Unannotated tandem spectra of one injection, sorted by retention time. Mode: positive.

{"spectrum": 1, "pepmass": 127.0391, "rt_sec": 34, "msms": {"84.9582": 26,"88.0383": 4,"98.0600": 5,"98.9574": 4,"98.9839": 6,"102.9698": 6,"108.0460": 5,"110.9788": 5,"116.9981": 4,"120.9835": 5,"127.0390": 100}}

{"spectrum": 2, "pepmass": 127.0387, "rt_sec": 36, "msms": {"84.9566": 8,"102.9483": 4,"116.0021": 4,"116.9919": 3,"117.0583": 4,"127.0385": 100}}

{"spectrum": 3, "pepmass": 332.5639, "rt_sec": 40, "msms": {"97.0330": 4,"123.0558": 21,"124.0653": 5,"136.0636": 13,"149.0602": 100,"150.0651": 7,"151.1352": 5,"181.0428": 4,"188.9272": 5,"263.0475": 5,"292.8965": 5,"293.2111": 5}}

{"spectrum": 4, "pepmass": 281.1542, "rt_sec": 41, "msms": {"139.1514": 8,"151.0599": 6,"159.0090": 7,"186.1004": 8,"190.1636": 7,"235.1425": 10,"236.0514": 9,"242.0301": 6,"244.9426": 7,"255.2145": 7,"263.1662": 11,"279.1041": 6,"279.1581": 6,"281.1506": 100}}

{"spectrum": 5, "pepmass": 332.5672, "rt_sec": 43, "msms": {"97.0264": 6,"105.0345": 5,"123.0556": 18,"126.1401": 4,"136.0627": 12,"149.0593": 100,"150.0641": 22,"151.0734": 5}}

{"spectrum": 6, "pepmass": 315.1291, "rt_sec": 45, "msms": {"105.0322": 13,"149.0597": 100,"150.0645": 14}}

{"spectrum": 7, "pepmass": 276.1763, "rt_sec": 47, "msms": {"109.1011": 35,"123.0667": 24,"134.0127": 23,"173.0903": 37,"178.0320": 24,"193.0328": 24,"196.9234": 23,"203.9841": 25,"213.9244": 47,"247.0795": 37,"261.0980": 100,"262.1049": 89,"270.8878": 26,"272.0478": 29}}

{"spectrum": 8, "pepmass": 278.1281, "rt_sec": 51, "msms": {"92.1224": 39,"109.1008": 34,"130.0543": 35,"150.0577": 74,"175.1157": 58,"219.0883": 37,"236.0291": 39,"261.0915": 38,"261.1217": 54,"262.1028": 95,"270.0369": 37,"272.0507": 79,"276.1760": 37,"278.1288": 100}}

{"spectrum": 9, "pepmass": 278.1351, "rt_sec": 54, "msms": {"84.0429": 27,"98.9874": 17,"123.0650": 30,"150.0608": 31,"168.0841": 14,"219.0907": 17,"229.9403": 14,"231.9205": 14,"232.1062": 14,"233.1029": 27,"261.0958": 100,"262.0767": 26,"262.1059": 46,"263.1886": 20}}

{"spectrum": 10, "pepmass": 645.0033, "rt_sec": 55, "msms": {"229.0703": 40,"241.1433": 51,"267.1187": 43,"283.9749": 42,"284.0177": 43,"291.1273": 38,"304.8887": 54,"339.2237": 46,"454.4309": 40,"504.9848": 43,"505.5421": 51,"547.9583": 40,"620.2846": 49,"645.0071": 100}}

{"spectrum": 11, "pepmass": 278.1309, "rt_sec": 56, "msms": {"104.0526": 55,"123.0659": 24,"130.0656": 40,"150.0548": 100,"175.0404": 23,"208.9896": 30,"232.0845": 27,"233.0998": 36,"247.0845": 27,"257.9504": 26,"261.0982": 85,"262.1003": 35,"267.0590": 25,"278.1310": 62}}

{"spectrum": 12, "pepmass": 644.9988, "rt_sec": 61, "msms": {"154.9560": 45,"201.1007": 37,"279.1080": 39,"287.9449": 37,"337.1018": 100,"338.1118": 63,"374.7811": 34,"403.0521": 47,"407.0564": 32,"445.0187": 37,"480.5068": 60,"509.0305": 42,"514.4720": 34,"588.4403": 52}}

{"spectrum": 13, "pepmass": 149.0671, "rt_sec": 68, "msms": {"77.0313": 30,"97.0080": 22,"99.0075": 19,"105.0351": 100,"106.0396": 18,"107.0826": 24,"121.0307": 27,"122.0246": 23,"130.0796": 18,"131.9773": 23,"132.0035": 29,"138.0484": 38,"140.0603": 16,"147.0285": 21}}

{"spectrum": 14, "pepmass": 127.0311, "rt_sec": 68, "msms": {"84.9603": 100,"98.9860": 17,"102.9783": 31,"109.0301": 38,"116.0625": 17,"116.9667": 22,"120.9816": 14}}

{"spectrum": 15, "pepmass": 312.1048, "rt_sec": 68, "msms": {"121.0744": 7,"139.0869": 13,"143.1005": 8,"149.0593": 100,"155.9798": 7,"156.0118": 34,"157.0974": 20,"158.9264": 7,"185.0658": 9,"227.0631": 9,"270.0180": 8,"289.0548": 9,"294.0891": 47,"312.1024": 52}}

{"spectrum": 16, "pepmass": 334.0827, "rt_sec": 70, "msms": {"130.0645": 7,"149.0595": 100,"150.0648": 29,"161.0076": 7,"166.0932": 5,"187.1342": 5,"198.9824": 9,"199.1590": 6,"234.0183": 6,"259.0810": 6,"282.9443": 5,"287.1454": 6,"291.9883": 8,"299.1045": 6}}

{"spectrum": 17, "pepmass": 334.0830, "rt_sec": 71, "msms": {"85.0999": 10,"101.0594": 11,"123.0571": 25,"149.0091": 12,"149.0613": 100,"150.0654": 34,"151.0832": 8,"173.1107": 10,"179.1583": 11,"188.1253": 8,"199.9340": 8,"255.1563": 8,"303.1187": 9,"306.1338": 8}}

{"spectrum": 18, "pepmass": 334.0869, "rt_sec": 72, "msms": {"105.0319": 13,"138.9118": 6,"149.0602": 100,"150.0609": 7,"174.9864": 4,"177.1290": 6,"204.0262": 5,"212.0126": 5,"221.0436": 5,"241.9258": 8,"250.9619": 5,"257.9448": 4,"279.9642": 4,"334.0833": 16}}

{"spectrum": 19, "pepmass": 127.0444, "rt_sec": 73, "msms": {"84.9572": 71,"97.9917": 28,"102.9702": 100,"105.0674": 38,"108.0433": 29,"109.0289": 32,"113.0287": 28}}

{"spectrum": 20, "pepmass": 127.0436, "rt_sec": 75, "msms": {"84.9606": 100,"102.9692": 11,"108.0431": 27,"110.0654": 17,"110.9758": 14}}

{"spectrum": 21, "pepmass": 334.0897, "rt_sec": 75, "msms": {"97.8659": 6,"119.0655": 8,"123.0800": 5,"149.0295": 7,"149.0601": 100,"150.0612": 16,"151.0641": 8,"160.0616": 5,"203.0449": 6,"207.9772": 5,"241.9706": 5,"253.0703": 5,"268.9921": 7,"275.0439": 5}}

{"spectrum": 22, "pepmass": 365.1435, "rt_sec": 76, "msms": {"103.0394": 86,"152.0215": 62,"152.9517": 100,"190.0527": 59,"191.0417": 89,"199.0460": 78,"236.9426": 78,"252.0188": 65,"257.7096": 70,"301.0361": 78,"307.2909": 70,"318.0070": 78,"337.0071": 68,"337.0591": 81}}

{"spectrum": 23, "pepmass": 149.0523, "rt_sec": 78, "msms": {"105.0344": 100,"105.9763": 24,"106.0434": 21,"118.0085": 18,"126.9737": 18,"131.0194": 22,"132.0006": 37,"142.0596": 30}}

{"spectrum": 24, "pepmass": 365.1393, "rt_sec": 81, "msms": {"115.0653": 8,"130.0721": 8,"139.0366": 10,"151.1067": 13,"152.0546": 8,"165.0288": 9,"179.0315": 10,"261.1042": 15,"263.9808": 9,"267.2919": 8,"303.2648": 9,"340.1186": 8,"355.2090": 8,"365.1369": 100}}

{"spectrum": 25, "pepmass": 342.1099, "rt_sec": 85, "msms": {"87.0448": 10,"105.0396": 8,"127.0828": 9,"134.0613": 18,"162.0700": 12,"163.0762": 43,"176.1036": 10,"183.0691": 8,"184.9463": 9,"187.0018": 10,"198.0215": 34,"216.0153": 9,"297.9268": 10,"342.1102": 100}}

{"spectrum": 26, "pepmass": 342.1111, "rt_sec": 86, "msms": {"105.0340": 10,"109.0432": 9,"127.0864": 7,"134.0629": 13,"135.0660": 7,"149.0661": 8,"163.0745": 67,"198.0236": 57,"199.0256": 11,"215.0515": 9,"287.1349": 10,"296.1853": 7,"299.0735": 10,"342.1128": 100}}

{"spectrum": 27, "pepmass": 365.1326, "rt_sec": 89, "msms": {"203.1461": 10,"203.9453": 7,"210.9892": 7,"223.1347": 7,"243.1046": 10,"246.9172": 7,"257.0793": 8,"262.0381": 8,"281.0625": 8,"282.0273": 8,"283.0248": 8,"338.1999": 8,"363.1782": 20,"365.1356": 100}}

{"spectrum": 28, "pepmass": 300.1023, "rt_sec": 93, "msms": {"97.1027": 5,"134.0606": 33,"150.0480": 8,"162.0621": 8,"198.0220": 100,"199.0282": 4,"202.1263": 5,"257.0789": 6,"257.2483": 4,"300.0982": 96}}

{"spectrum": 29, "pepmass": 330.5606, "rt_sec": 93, "msms": {"149.0589": 100,"162.0551": 37,"163.0696": 8,"190.0519": 21,"202.0200": 16,"208.0572": 14,"210.0444": 7,"228.0567": 13,"236.0292": 8,"238.0404": 12,"248.0366": 7,"256.0480": 13,"282.0314": 28,"287.9946": 8}}

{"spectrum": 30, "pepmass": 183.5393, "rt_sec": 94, "msms": {"113.9642": 10,"121.9543": 9,"139.8816": 10,"141.9639": 12,"142.0213": 11,"151.0255": 9,"153.0267": 8,"159.9683": 13,"160.9716": 10,"162.0310": 100,"162.1548": 14,"167.0861": 8,"171.0385": 17,"173.0124": 8}}

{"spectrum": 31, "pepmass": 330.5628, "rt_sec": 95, "msms": {"127.0388": 8,"144.0445": 23,"149.0597": 100,"162.0529": 99,"190.0487": 44,"192.0273": 14,"208.0608": 34,"228.0578": 8,"230.0171": 11,"238.0393": 13,"254.0349": 15,"264.0172": 21,"282.0305": 55,"300.0381": 29}}

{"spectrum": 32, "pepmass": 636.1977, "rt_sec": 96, "msms": {"323.1468": 16,"337.1035": 100,"338.1112": 13,"351.1003": 10,"373.9872": 10,"407.0812": 9,"432.0967": 12,"475.0271": 10,"523.9812": 9,"535.1805": 10,"550.0205": 9,"554.0101": 12,"598.0197": 9,"623.0311": 9}}

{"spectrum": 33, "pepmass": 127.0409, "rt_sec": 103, "msms": {"80.0495": 4,"84.9611": 35,"91.0254": 7,"102.9699": 7,"111.0443": 4,"116.0024": 5,"124.0528": 5,"127.0395": 100}}

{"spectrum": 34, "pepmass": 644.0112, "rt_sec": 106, "msms": {"287.0431": 8,"327.1472": 7,"334.0845": 6,"381.4258": 9,"395.3820": 8,"406.3016": 12,"414.9915": 8,"420.0200": 8,"437.7307": 7,"471.1050": 6,"473.4304": 7,"545.6459": 7,"640.9999": 11,"644.0082": 100}}

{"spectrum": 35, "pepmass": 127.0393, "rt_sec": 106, "msms": {"82.0652": 7,"85.0469": 7,"92.0502": 7,"97.0266": 8,"98.9844": 6,"102.9464": 7,"102.9702": 19,"109.0478": 6,"125.0697": 8,"127.0413": 100}}

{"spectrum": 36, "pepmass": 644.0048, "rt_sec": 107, "msms": {"251.0967": 6,"399.9844": 6,"425.5207": 7,"425.9926": 6,"432.1075": 7,"445.1397": 6,"447.0243": 6,"450.0231": 6,"460.0334": 8,"497.0351": 6,"508.2878": 6,"516.2398": 6,"602.0239": 8,"644.0142": 100}}

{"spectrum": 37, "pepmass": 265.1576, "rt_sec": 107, "msms": {"87.0823": 13,"117.0360": 9,"131.0572": 8,"132.0696": 7,"143.0877": 6,"145.0284": 46,"149.0616": 10,"175.1011": 10,"177.0558": 100,"178.0596": 16,"201.0057": 9,"201.0809": 7,"215.0520": 7,"233.0929": 10}}

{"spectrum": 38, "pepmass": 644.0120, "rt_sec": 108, "msms": {"196.0691": 11,"321.0472": 9,"327.0064": 9,"365.9890": 9,"369.0051": 11,"395.9962": 10,"420.9871": 16,"502.5913": 15,"515.3679": 13,"527.5225": 11,"544.3377": 9,"551.4551": 12,"559.6098": 12,"644.0054": 100}}

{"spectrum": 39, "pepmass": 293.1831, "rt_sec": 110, "msms": {"83.9488": 4,"119.0480": 3,"131.1375": 4,"147.0441": 64,"148.0484": 4,"203.0596": 3,"204.0742": 4,"204.1031": 53,"205.1057": 12,"214.0788": 3,"233.0540": 3,"250.9404": 3,"251.0705": 3,"293.1862": 100}}

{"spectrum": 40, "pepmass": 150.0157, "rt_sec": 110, "msms": {"88.0389": 12,"104.0076": 17,"105.0340": 48,"106.0352": 17,"128.0208": 16,"128.9549": 12,"131.9902": 19,"132.9650": 10,"138.0519": 13,"146.0342": 17,"147.0351": 19,"150.0142": 100}}

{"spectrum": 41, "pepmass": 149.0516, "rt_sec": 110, "msms": {"84.0782": 11,"105.0342": 100,"122.0208": 22,"125.0688": 13,"128.0410": 17,"128.9824": 12,"130.0072": 12,"130.0901": 7,"132.0038": 10,"136.0491": 14,"146.9997": 10,"147.0376": 11}}

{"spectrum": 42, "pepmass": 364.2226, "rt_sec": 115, "msms": {"102.0564": 37,"145.0306": 34,"148.8910": 37,"157.0138": 34,"177.0195": 43,"177.0550": 100,"178.0584": 33,"190.0529": 44,"234.1148": 36,"239.0427": 51,"259.0936": 63,"326.0195": 51,"345.1982": 40,"364.2276": 37}}

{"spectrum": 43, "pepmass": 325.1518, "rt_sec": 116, "msms": {"79.0355": 5,"151.0443": 6,"181.0880": 71,"195.0131": 6,"218.0434": 5,"222.0876": 4,"250.0484": 5,"267.0186": 5,"271.9077": 5,"289.0156": 5,"292.0623": 5,"302.9859": 4,"323.1506": 5,"325.1552": 100}}

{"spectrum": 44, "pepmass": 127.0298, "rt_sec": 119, "msms": {"81.0690": 26,"84.0459": 31,"84.9578": 100,"102.9612": 32,"114.0235": 26,"120.9797": 31,"124.0212": 30}}

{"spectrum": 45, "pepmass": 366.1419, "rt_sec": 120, "msms": {"123.0437": 22,"133.0729": 26,"133.0860": 24,"147.1180": 23,"153.1047": 22,"195.1108": 24,"199.0379": 25,"252.0799": 28,"274.9540": 30,"285.9867": 26,"337.2014": 23,"364.1927": 27,"364.2263": 47,"366.1377": 100}}

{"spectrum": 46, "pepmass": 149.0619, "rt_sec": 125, "msms": {"77.0375": 6,"84.0473": 7,"105.0350": 35,"122.0169": 11,"128.0512": 7,"129.9531": 5,"146.0596": 7,"149.0608": 100}}

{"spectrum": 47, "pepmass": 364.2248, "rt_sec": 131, "msms": {"139.9795": 13,"145.0266": 18,"149.0597": 12,"156.0122": 25,"177.0543": 75,"195.0700": 17,"219.0544": 20,"234.1123": 69,"247.1440": 14,"252.0062": 13,"334.1741": 14,"338.0973": 19,"357.2215": 13,"364.2278": 100}}

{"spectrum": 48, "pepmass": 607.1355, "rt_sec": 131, "msms": {"291.1494": 14,"337.1071": 100,"338.1125": 17,"465.1577": 4,"490.9637": 5,"584.2271": 4}}

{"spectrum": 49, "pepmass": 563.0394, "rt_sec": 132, "msms": {"248.0952": 6,"291.1498": 30,"293.0114": 100,"295.0184": 10,"311.0293": 7,"313.0145": 10,"326.9983": 6,"342.2265": 6,"362.8483": 7,"429.9641": 6,"440.8404": 6,"449.9250": 6,"492.0543": 6,"550.7451": 6}}

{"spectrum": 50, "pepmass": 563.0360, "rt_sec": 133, "msms": {"156.0101": 13,"177.1033": 8,"271.0311": 19,"291.1416": 9,"293.0128": 100,"293.0493": 8,"294.0222": 9,"295.0120": 14,"311.0233": 19,"344.9978": 8,"429.0848": 8,"470.5383": 9,"507.1073": 8,"546.2934": 7}}

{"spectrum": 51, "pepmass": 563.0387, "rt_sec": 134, "msms": {"145.0533": 12,"149.0597": 15,"156.0124": 18,"198.0180": 12,"272.0280": 12,"293.0150": 100,"294.0190": 15,"296.0127": 13,"311.0192": 16,"337.1035": 12,"345.9779": 12,"392.0634": 12,"499.6889": 11,"524.5430": 12}}

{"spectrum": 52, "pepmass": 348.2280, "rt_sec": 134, "msms": {"129.1097": 5,"147.0439": 45,"162.0524": 5,"202.1958": 8,"204.1011": 29,"275.1761": 6,"283.0750": 5,"286.1443": 15,"289.1266": 12,"303.1462": 6,"331.1430": 12,"332.0702": 5,"332.1427": 10,"348.2287": 100}}

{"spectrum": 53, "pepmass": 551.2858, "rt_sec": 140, "msms": {"129.1392": 17,"286.8695": 8,"293.0031": 9,"317.8469": 8,"337.1040": 10,"338.1048": 9,"339.0113": 9,"364.1185": 15,"407.0631": 8,"418.1526": 10,"452.2073": 8,"495.2978": 8,"502.0739": 8,"551.2813": 100}}

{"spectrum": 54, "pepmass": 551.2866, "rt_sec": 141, "msms": {"85.0303": 4,"100.0733": 5,"167.1403": 3,"171.1487": 8,"226.9462": 3,"232.8328": 4,"267.0641": 11,"281.0786": 4,"413.1188": 5,"435.1890": 10,"452.2320": 4,"453.2047": 8,"466.1703": 4,"551.2855": 100}}

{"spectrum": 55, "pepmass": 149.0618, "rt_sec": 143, "msms": {"88.9532": 3,"104.0109": 6,"105.0339": 20,"106.0386": 6,"124.9846": 5,"126.9777": 5,"130.0899": 5,"132.0056": 7,"133.8292": 7,"146.0067": 7,"146.0269": 4,"149.0600": 100}}

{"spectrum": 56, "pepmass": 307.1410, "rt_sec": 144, "msms": {"130.0638": 49,"156.0136": 39,"177.0252": 39,"188.0684": 34,"203.0920": 38,"215.0877": 51,"216.0847": 35,"228.1055": 33,"245.0681": 35,"259.1212": 34,"271.2405": 34,"278.0985": 40,"289.1350": 41,"290.1454": 100}}

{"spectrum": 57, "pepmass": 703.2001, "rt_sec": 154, "msms": {"76.0646": 10,"109.0256": 16,"162.0539": 100,"190.0461": 37,"207.0609": 13,"208.0625": 26,"316.0772": 16,"334.0943": 23,"352.1027": 36,"442.1196": 12,"447.5194": 10,"475.8562": 10,"525.3152": 12,"644.0035": 18}}

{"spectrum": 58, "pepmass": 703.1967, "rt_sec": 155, "msms": {"162.0565": 100,"190.0515": 20,"191.0630": 10,"208.0674": 15,"324.3111": 9,"334.0950": 20,"352.1096": 9,"353.1072": 11,"365.1456": 10,"375.0905": 9,"477.0842": 9,"586.1039": 10,"644.0068": 25,"703.2037": 22}}

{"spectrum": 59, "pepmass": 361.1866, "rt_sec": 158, "msms": {"105.0346": 13,"163.0773": 7,"177.0546": 7,"267.0900": 9,"268.1267": 7,"271.1050": 7,"295.1161": 9,"306.9981": 6,"313.1266": 23,"314.1296": 8,"329.1653": 28,"345.1601": 20,"346.1682": 13,"361.1870": 100}}

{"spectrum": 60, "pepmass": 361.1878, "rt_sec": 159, "msms": {"156.0124": 7,"163.0718": 6,"267.1220": 5,"271.1084": 6,"284.1282": 8,"300.1552": 6,"311.1139": 5,"313.1280": 5,"315.1417": 5,"316.1561": 6,"329.1612": 18,"330.1605": 5,"345.1563": 6,"361.1857": 100}}

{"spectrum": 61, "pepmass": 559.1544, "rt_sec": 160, "msms": {"105.0703": 14,"135.0662": 13,"162.0525": 100,"208.0592": 37,"255.9277": 9,"265.1390": 14,"289.0527": 9,"320.0079": 9,"336.0287": 9,"337.1161": 19,"352.0964": 33,"374.6507": 10,"382.0477": 10,"415.6555": 11}}

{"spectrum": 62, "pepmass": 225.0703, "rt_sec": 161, "msms": {"105.0017": 4,"119.0501": 16,"147.0434": 14,"150.0323": 6,"159.0084": 5,"175.0404": 24,"179.0764": 6,"183.0381": 5,"192.0411": 11,"207.0665": 100,"208.0679": 12,"209.0555": 6,"221.0972": 4}}

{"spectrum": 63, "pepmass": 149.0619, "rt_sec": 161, "msms": {"105.0166": 5,"105.0356": 17,"120.0451": 5,"122.0241": 7,"146.0602": 6,"149.0602": 100}}

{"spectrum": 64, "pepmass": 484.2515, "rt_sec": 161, "msms": {"130.0857": 8,"145.0291": 18,"163.0415": 16,"177.0571": 51,"178.0574": 13,"220.0995": 22,"234.1116": 10,"308.2061": 9,"322.2137": 45,"323.2108": 19,"337.1068": 20,"440.2382": 9,"477.7730": 11,"484.2458": 100}}

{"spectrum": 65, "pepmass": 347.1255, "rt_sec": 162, "msms": {"134.0605": 8,"138.0543": 12,"182.0854": 15,"198.0874": 10,"204.9810": 10,"217.0405": 8,"226.0854": 13,"227.0898": 9,"229.8874": 12,"241.0740": 13,"241.0968": 8,"287.1004": 13,"309.0835": 9,"347.1205": 100}}

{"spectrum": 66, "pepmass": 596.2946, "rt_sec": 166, "msms": {"147.0450": 44,"151.0376": 19,"164.1072": 12,"174.1134": 11,"201.0577": 13,"204.1043": 41,"209.0371": 11,"212.1418": 13,"230.1423": 26,"275.1783": 19,"432.2479": 21,"450.2533": 11,"560.2561": 13,"596.2912": 100}}

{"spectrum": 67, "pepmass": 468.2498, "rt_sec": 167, "msms": {"145.0333": 24,"147.0420": 20,"148.0476": 16,"177.0543": 22,"204.1115": 21,"217.0665": 15,"234.1119": 10,"278.0632": 13,"292.2015": 29,"322.2119": 38,"323.2104": 12,"339.1763": 21,"371.8084": 10,"468.2562": 100}}

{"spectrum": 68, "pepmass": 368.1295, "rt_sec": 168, "msms": {"122.0294": 9,"134.0558": 16,"139.0839": 14,"147.0467": 10,"198.0236": 33,"225.0512": 9,"235.0679": 9,"245.0182": 11,"270.0605": 9,"336.0998": 100,"337.1064": 17,"348.2344": 13,"366.1496": 14,"368.1284": 52}}

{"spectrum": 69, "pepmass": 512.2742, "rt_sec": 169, "msms": {"119.0495": 15,"128.1069": 24,"147.0465": 53,"148.0375": 11,"204.1027": 28,"275.1737": 13,"304.1989": 21,"348.2309": 12,"450.2409": 20,"451.2328": 14,"472.2014": 11,"492.5178": 10,"494.2594": 100,"495.2705": 32}}

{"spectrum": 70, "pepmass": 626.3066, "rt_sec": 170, "msms": {"177.0480": 5,"245.9417": 5,"247.9319": 4,"393.9717": 7,"541.0116": 9,"622.0256": 10,"623.0300": 100,"624.0361": 32,"626.3060": 11}}

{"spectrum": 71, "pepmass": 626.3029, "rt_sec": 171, "msms": {"243.9401": 6,"269.9366": 6,"393.9701": 4,"541.0062": 9,"559.0256": 5,"622.0261": 7,"623.0313": 100,"624.0341": 26,"626.3069": 11}}

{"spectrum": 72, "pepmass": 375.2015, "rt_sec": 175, "msms": {"83.0489": 4,"149.0625": 13,"219.0708": 4,"231.0713": 4,"268.1306": 7,"278.0703": 4,"283.1170": 4,"329.1641": 10,"330.1633": 7,"337.1308": 7,"356.1776": 5,"359.1054": 4,"373.6625": 4,"375.2037": 100}}

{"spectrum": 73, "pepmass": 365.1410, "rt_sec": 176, "msms": {"130.0659": 8,"133.0145": 7,"164.0688": 12,"214.1489": 9,"247.0247": 9,"257.0694": 11,"266.9709": 7,"285.0781": 9,"297.0571": 11,"301.1851": 9,"313.1037": 10,"347.1856": 13,"363.1802": 10,"365.1395": 100}}

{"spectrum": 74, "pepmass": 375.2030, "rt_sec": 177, "msms": {"149.0573": 12,"162.0530": 6,"176.0551": 6,"261.9115": 7,"271.2349": 7,"295.1210": 10,"305.0580": 8,"313.1270": 7,"329.0984": 7,"329.1580": 17,"330.1789": 11,"334.0184": 7,"357.2745": 7,"375.2034": 100}}

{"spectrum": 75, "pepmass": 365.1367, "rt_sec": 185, "msms": {"90.0506": 9,"122.0596": 8,"149.0592": 10,"180.0747": 9,"185.0861": 8,"230.1050": 10,"243.1045": 9,"290.1610": 10,"317.1208": 9,"321.0212": 13,"325.0110": 10,"343.0508": 14,"351.8375": 12,"365.1357": 100}}

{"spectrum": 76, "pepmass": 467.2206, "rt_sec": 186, "msms": {"157.0152": 7,"190.0497": 7,"209.0517": 7,"244.1033": 9,"285.2392": 8,"296.0450": 7,"309.9861": 11,"363.4504": 7,"389.9715": 8,"398.1398": 8,"421.0144": 8,"426.9099": 8,"429.9763": 7,"467.2149": 100}}

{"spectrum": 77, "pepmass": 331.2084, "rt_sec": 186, "msms": {"105.0371": 22,"106.0374": 6,"120.0797": 7,"149.0594": 100,"150.0631": 12,"177.0515": 10,"178.9743": 11,"228.0756": 9,"236.9834": 6,"283.2087": 8,"287.9672": 7,"311.1012": 6,"329.1982": 10,"331.2090": 63}}

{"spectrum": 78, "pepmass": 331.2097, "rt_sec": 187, "msms": {"86.0947": 4,"149.0601": 76,"150.0586": 4,"157.0238": 4,"157.0618": 5,"168.0814": 5,"210.1086": 4,"246.0561": 4,"247.1193": 5,"271.0852": 9,"305.0380": 4,"307.2058": 4,"315.0927": 5,"331.2119": 100}}

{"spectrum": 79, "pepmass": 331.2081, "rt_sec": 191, "msms": {"110.0723": 5,"149.0283": 4,"149.0590": 56,"155.1045": 4,"172.0990": 4,"180.1021": 6,"206.0031": 5,"209.1105": 8,"210.0901": 4,"217.2060": 4,"219.9177": 5,"259.1415": 4,"329.1961": 12,"331.2074": 100}}

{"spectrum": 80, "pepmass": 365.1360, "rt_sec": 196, "msms": {"87.0700": 9,"123.0736": 11,"159.0430": 8,"171.0902": 14,"181.0836": 10,"197.0060": 11,"202.1630": 10,"212.0404": 9,"219.1009": 8,"273.1105": 10,"323.0438": 11,"358.9099": 9,"363.2862": 9,"365.1401": 100}}

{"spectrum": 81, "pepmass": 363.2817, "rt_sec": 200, "msms": {"127.0810": 11,"150.0961": 8,"175.1083": 13,"179.1311": 15,"189.1295": 16,"206.1533": 10,"257.0883": 10,"273.1962": 20,"291.2029": 8,"292.2095": 9,"302.2355": 8,"344.2716": 28,"345.2593": 32,"363.2817": 100}}

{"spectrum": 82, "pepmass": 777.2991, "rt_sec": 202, "msms": {"80.9492": 12,"185.0736": 10,"213.1263": 12,"280.0771": 13,"420.7054": 11,"457.1681": 10,"463.0115": 11,"463.1200": 11,"463.1808": 100,"464.1878": 58,"465.1945": 21,"644.0574": 16,"755.6281": 12,"762.6458": 12}}

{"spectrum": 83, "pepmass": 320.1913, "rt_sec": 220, "msms": {"83.0839": 5,"85.0284": 38,"104.0389": 4,"115.9590": 4,"124.0739": 3,"125.0886": 3,"129.0731": 5,"144.1005": 4,"148.0536": 5,"168.1579": 4,"217.1279": 4,"240.0462": 3,"308.0997": 4,"320.1915": 100}}

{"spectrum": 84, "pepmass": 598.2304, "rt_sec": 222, "msms": {"180.1012": 16,"207.0621": 13,"217.0948": 13,"242.1043": 17,"259.1086": 35,"260.1174": 14,"303.1699": 39,"325.1574": 15,"384.1889": 12,"431.1447": 30,"473.1505": 61,"556.2294": 24,"581.2244": 12,"598.2358": 100}}

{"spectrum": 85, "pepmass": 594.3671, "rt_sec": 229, "msms": {"80.0566": 5,"89.0614": 9,"133.0882": 12,"164.0703": 8,"187.0621": 7,"199.1270": 7,"343.1659": 100,"344.1710": 41,"345.1735": 8,"466.2313": 7,"467.2320": 6,"591.2318": 6,"591.3191": 81,"592.3170": 43}}

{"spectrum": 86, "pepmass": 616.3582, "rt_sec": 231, "msms": {"147.0450": 97,"166.0874": 57,"177.0525": 90,"212.9133": 61,"221.1370": 78,"243.9425": 65,"329.9554": 60,"331.9526": 92,"393.9743": 100,"415.9790": 58,"468.2466": 81,"477.9954": 64,"540.0080": 76,"614.2830": 95}}

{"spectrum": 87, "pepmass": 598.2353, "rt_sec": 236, "msms": {"143.0574": 12,"207.0677": 9,"229.1228": 10,"273.1606": 17,"285.1256": 9,"299.1384": 10,"300.1381": 9,"301.1560": 100,"302.1566": 24,"429.0979": 11,"482.2466": 10,"505.2350": 9,"596.2425": 10,"598.2302": 11}}

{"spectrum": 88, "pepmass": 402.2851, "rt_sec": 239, "msms": {"121.1035": 14,"124.0776": 8,"137.1298": 14,"155.1465": 8,"163.1454": 9,"188.1268": 11,"204.1469": 12,"237.0832": 10,"259.1532": 10,"323.2012": 11,"329.0611": 9,"376.9918": 13,"400.2710": 15,"402.2831": 100}}

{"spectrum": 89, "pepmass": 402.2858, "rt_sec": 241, "msms": {"107.0864": 7,"123.0796": 8,"161.1413": 6,"217.0762": 6,"306.2321": 6,"323.2180": 6,"337.1002": 6,"341.2520": 8,"351.2278": 9,"354.0942": 6,"369.2422": 14,"400.2581": 6,"400.3158": 8,"402.2875": 100}}

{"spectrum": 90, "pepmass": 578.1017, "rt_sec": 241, "msms": {"80.0555": 24,"89.0583": 51,"102.0689": 11,"124.0813": 11,"133.0872": 100,"146.0907": 14,"168.1075": 12,"177.1124": 33,"199.1275": 24,"221.1264": 16,"235.7973": 17,"265.1600": 21,"270.0357": 11,"291.1686": 11}}

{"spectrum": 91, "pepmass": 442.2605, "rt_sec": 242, "msms": {"85.0311": 9,"117.0342": 10,"121.1051": 9,"131.0911": 10,"133.0676": 9,"147.0826": 10,"177.0562": 63,"211.1479": 10,"265.0825": 11,"267.9917": 10,"323.0945": 16,"351.0846": 25,"389.2679": 11,"442.2607": 100}}

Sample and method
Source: Homo sapiens
MS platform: impact
Clinical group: healthy
Material: feces
Time: day 12
Method: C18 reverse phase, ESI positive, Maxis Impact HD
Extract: ethanol-water (9:1)
Study: Malawi Legume Study
